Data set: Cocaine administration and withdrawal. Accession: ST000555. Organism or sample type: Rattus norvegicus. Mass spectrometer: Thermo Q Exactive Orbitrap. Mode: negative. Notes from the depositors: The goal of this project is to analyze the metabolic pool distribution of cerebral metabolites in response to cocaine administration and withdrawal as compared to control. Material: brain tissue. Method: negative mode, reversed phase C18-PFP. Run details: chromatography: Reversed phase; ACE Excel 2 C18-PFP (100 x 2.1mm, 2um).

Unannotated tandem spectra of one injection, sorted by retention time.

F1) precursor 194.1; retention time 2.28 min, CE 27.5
strong (>30%): 194.0 123.0
medium (5-30%): 134.9
weak (<5%): 152.1 124.0 122.0 107.0

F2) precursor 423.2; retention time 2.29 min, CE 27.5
strong (>30%): 379.1 217.0
medium (5-30%): 261.1 218.1
weak (<5%): 380.1

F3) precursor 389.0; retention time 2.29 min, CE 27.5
strong (>30%): 194.0

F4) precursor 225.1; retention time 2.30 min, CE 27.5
strong (>30%): 207.2 82.9
medium (5-30%): 209.1 208.1 143.1 125.0 81.0
weak (<5%): 206.1 181.1 180.0 144.0 130.0 84.0 81.9

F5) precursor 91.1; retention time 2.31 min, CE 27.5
strong (>30%): 90.9
medium (5-30%): 71.0 59.0
weak (<5%): 89.0

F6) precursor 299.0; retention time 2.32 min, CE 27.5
strong (>30%): 161.9
weak (<5%): 282.0 281.1 280.1 276.2 271.0 270.0 256.2 255.2 254.1 238.9 124.0

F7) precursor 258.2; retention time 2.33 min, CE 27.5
strong (>30%): 198.9
medium (5-30%): 240.1 178.2
weak (<5%): 241.1 239.1 213.9 212.3 200.1 179.1 170.1 145.0 126.1 120.8 73.9

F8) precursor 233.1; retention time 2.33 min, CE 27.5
strong (>30%): 162.0
medium (5-30%): 216.0 163.1
weak (<5%): 233.1 217.1 214.8 206.0 205.1 204.2 190.1 189.1 175.0 173.9

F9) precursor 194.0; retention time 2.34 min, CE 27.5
strong (>30%): 194.0 123.0
medium (5-30%): 135.0 124.0
weak (<5%): 179.1 165.2 162.9 151.9 151.0 149.0 136.1 120.8 107.0 92.9

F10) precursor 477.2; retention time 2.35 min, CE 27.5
strong (>30%): 377.2
medium (5-30%): 378.2

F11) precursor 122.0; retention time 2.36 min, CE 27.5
strong (>30%): 121.9
medium (5-30%): 78.0
weak (<5%): 77.0

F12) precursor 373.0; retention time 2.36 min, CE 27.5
strong (>30%): 223.1 149.0
medium (5-30%): 356.1 355.3
weak (<5%): 354.2 346.1 340.3 329.1 328.0 311.0 285.1 206.1 205.5 121.0

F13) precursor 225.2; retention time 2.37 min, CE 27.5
strong (>30%): 207.1 82.9
medium (5-30%): 208.2 192.0 143.1 125.0 81.0
weak (<5%): 209.1 206.0 180.9 144.0 142.5 125.9 84.0

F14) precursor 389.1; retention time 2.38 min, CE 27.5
strong (>30%): 309.1 307.1
medium (5-30%): 374.0 310.2 308.3 289.1 277.0 265.1 263.0 233.1
weak (<5%): 264.1 248.2 245.1 234.2

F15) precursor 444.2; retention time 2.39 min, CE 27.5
strong (>30%): 427.1 400.1 283.1
medium (5-30%): 401.1 383.1 282.1 207.0 192.0
weak (<5%): 428.1 425.2 384.1 249.1 236.0 190.1

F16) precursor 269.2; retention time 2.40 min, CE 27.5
strong (>30%): 251.1 225.0 130.9
medium (5-30%): 255.0 252.1 207.1 194.1 181.1
weak (<5%): 241.1 226.2 176.1 150.1 128.9 113.0

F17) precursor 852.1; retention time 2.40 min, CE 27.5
strong (>30%): 499.1 272.1
medium (5-30%): 835.1 834.0 579.1 500.3
weak (<5%): 829.1 819.9 723.3 690.2 580.2 497.2 273.1 254.1

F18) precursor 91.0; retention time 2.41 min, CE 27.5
strong (>30%): 91.0
medium (5-30%): 70.9 59.0
weak (<5%): 89.0

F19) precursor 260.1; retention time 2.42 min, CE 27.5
strong (>30%): 130.9
weak (<5%): 218.1 216.1 215.0 132.1 84.0

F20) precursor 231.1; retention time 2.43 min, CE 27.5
strong (>30%): 156.0 74.0
medium (5-30%): 188.2 186.9
weak (<5%): 213.1 185.9 157.0

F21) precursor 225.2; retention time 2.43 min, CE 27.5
strong (>30%): 192.0
medium (5-30%): 207.0 193.0 143.1 83.0 80.9
weak (<5%): 208.1 181.1 125.0 84.0

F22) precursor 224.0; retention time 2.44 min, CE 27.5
strong (>30%): 192.1
weak (<5%): 209.1 205.2 181.0 83.1

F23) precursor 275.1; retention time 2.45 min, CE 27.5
strong (>30%): 126.9
medium (5-30%): 231.2 146.9 128.0 108.9
weak (<5%): 257.2 256.0 232.0 230.3 213.9 163.9 148.0

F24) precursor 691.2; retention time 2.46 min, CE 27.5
strong (>30%): 676.1 669.5 668.8 646.9 499.1
medium (5-30%): 654.8 653.9 648.0 500.2 497.4 272.2
weak (<5%): 672.0 632.2 498.2

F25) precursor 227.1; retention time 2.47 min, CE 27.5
strong (>30%): 208.2 141.8 116.0 97.9 83.1 73.9
medium (5-30%): 227.2 209.2 195.1 183.1 165.1 143.0 100.0 84.0

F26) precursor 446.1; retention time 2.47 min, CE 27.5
strong (>30%): 366.1
medium (5-30%): 367.2 364.2 334.1
weak (<5%): 428.1 355.0 335.2

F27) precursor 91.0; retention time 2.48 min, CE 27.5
strong (>30%): 90.9
medium (5-30%): 71.0 59.0
weak (<5%): 89.0

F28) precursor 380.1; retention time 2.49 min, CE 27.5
strong (>30%): 363.1
weak (<5%): 364.1

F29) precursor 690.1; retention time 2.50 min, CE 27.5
strong (>30%): 499.2
medium (5-30%): 500.3 272.1
weak (<5%): 672.2 497.1

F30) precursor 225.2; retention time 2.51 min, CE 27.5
strong (>30%): 207.1 82.9
medium (5-30%): 143.1 124.9 81.0
weak (<5%): 209.1 208.1 206.3 193.0 192.2 182.2 181.1 125.8 84.0

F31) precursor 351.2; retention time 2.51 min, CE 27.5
strong (>30%): 307.1
medium (5-30%): 333.0 308.1 289.1 263.1
weak (<5%): 334.1 305.2 290.2 279.0 277.2 264.1

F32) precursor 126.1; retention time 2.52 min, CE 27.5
strong (>30%): 126.1
medium (5-30%): 125.1

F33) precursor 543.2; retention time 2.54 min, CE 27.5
strong (>30%): 414.1 397.1 355.2 338.1
medium (5-30%): 526.2 525.1 484.2 415.1 398.1 356.2 339.3
weak (<5%): 531.3 524.1 282.1

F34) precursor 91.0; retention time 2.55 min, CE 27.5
strong (>30%): 90.9
medium (5-30%): 71.0
weak (<5%): 89.0 59.0

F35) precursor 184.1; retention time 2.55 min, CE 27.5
strong (>30%): 165.0 139.0 89.1
medium (5-30%): 167.1 166.0 155.1 141.1 140.0 136.9 123.0 109.0 100.9 93.1 73.1

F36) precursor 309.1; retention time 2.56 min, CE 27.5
strong (>30%): 265.0
weak (<5%): 266.1

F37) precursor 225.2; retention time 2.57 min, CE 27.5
strong (>30%): 207.1 83.0
medium (5-30%): 209.1 181.0 143.1 125.0 81.0
weak (<5%): 210.1 208.3 206.5 180.0 126.0 83.9

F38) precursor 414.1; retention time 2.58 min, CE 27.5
strong (>30%): 397.2 396.3 353.0 341.2
medium (5-30%): 355.2 190.1
weak (<5%): 379.1 370.2 338.1 334.2 311.1 294.1 293.1 192.1

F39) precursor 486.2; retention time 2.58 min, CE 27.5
strong (>30%): 295.0 192.1
medium (5-30%): 468.2 442.2 376.0 251.1 249.1 189.9
weak (<5%): 469.4 467.3 424.3 332.1 293.0 148.0

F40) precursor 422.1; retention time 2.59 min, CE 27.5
strong (>30%): 405.0 378.0
medium (5-30%): 406.1 334.2
weak (<5%): 379.1

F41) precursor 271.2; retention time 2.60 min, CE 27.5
strong (>30%): 196.0 131.0
medium (5-30%): 253.1 243.1 227.1 209.1 197.1 113.1
weak (<5%): 254.1 252.5 228.1 183.2 169.1 132.0

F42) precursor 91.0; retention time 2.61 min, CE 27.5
strong (>30%): 91.0
medium (5-30%): 88.9 71.0 59.0

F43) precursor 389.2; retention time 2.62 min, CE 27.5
strong (>30%): 307.1 263.1
medium (5-30%): 309.1 308.1 289.1 264.1 248.1 245.1
weak (<5%): 292.1 290.2 233.1 231.1 230.2 195.1

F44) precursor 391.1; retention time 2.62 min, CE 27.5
strong (>30%): 308.2 307.1 264.1
medium (5-30%): 310.1 309.1 290.1 271.2 263.1 249.1 246.1
weak (<5%): 289.1 265.1 248.1 231.0

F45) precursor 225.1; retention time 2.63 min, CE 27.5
strong (>30%): 207.1 83.0
medium (5-30%): 208.1 143.0 125.0 81.0
weak (<5%): 209.1 191.9 182.2 181.0 126.2 84.0

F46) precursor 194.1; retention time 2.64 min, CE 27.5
strong (>30%): 79.9
medium (5-30%): 194.0 186.6 152.1 123.0
weak (<5%): 177.1 162.1 153.1 135.1 122.1 104.9 101.0 81.9 80.9

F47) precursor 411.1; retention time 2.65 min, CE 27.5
strong (>30%): 329.1
medium (5-30%): 396.0 330.1 316.1 315.1
weak (<5%): 397.1 392.3 366.8 347.1 331.2

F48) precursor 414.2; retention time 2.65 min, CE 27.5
strong (>30%): 355.0 338.0
medium (5-30%): 397.0 396.0
weak (<5%): 356.1 353.1 341.1 282.1 190.0

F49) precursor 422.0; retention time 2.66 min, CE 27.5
strong (>30%): 405.0 378.0
medium (5-30%): 334.1

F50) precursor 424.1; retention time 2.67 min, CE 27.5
strong (>30%): 407.1 406.0
medium (5-30%): 379.1
weak (<5%): 408.0 380.1 378.2 335.2 263.0 219.2

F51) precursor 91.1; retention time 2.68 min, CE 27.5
strong (>30%): 91.0
medium (5-30%): 71.0
weak (<5%): 89.0 59.0

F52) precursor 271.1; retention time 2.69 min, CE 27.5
strong (>30%): 227.1 196.2 131.1
medium (5-30%): 209.1 197.1 112.9
weak (<5%): 253.2 252.4 249.4 228.2 226.3 192.0 182.1 132.1

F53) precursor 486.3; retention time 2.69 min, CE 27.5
strong (>30%): 427.1 383.0 295.0 192.0
medium (5-30%): 469.0 468.0 442.1 428.0 384.2 354.9 337.9 296.1 251.0
weak (<5%): 261.0

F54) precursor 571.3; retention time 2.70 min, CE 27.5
strong (>30%): 481.2 451.3 409.3
medium (5-30%): 561.9 554.2 553.2 547.7 523.1 512.2 511.3 482.3 452.4 410.3
weak (<5%): 535.2

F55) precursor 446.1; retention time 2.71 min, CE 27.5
strong (>30%): 366.1
medium (5-30%): 367.3 364.2 334.1
weak (<5%): 429.2 335.2

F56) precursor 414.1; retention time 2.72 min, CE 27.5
strong (>30%): 355.1 338.1
weak (<5%): 397.1 396.1 282.1

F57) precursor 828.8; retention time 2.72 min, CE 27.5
strong (>30%): 414.1 338.2
medium (5-30%): 355.1 293.9
weak (<5%): 282.2

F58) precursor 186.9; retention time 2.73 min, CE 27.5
strong (>30%): 187.0 107.0
medium (5-30%): 80.9 79.9
weak (<5%): 169.2 143.1 125.0 115.0 108.0

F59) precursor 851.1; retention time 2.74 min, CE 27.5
strong (>30%): 792.1 436.2 360.0
medium (5-30%): 834.1 775.1 733.3 419.1 414.0 377.1 316.2
weak (<5%): 817.2 338.1 288.0

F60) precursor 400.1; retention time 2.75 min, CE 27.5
strong (>30%): 383.1 207.0 192.1
medium (5-30%): 190.1
weak (<5%): 356.1 150.1 146.0
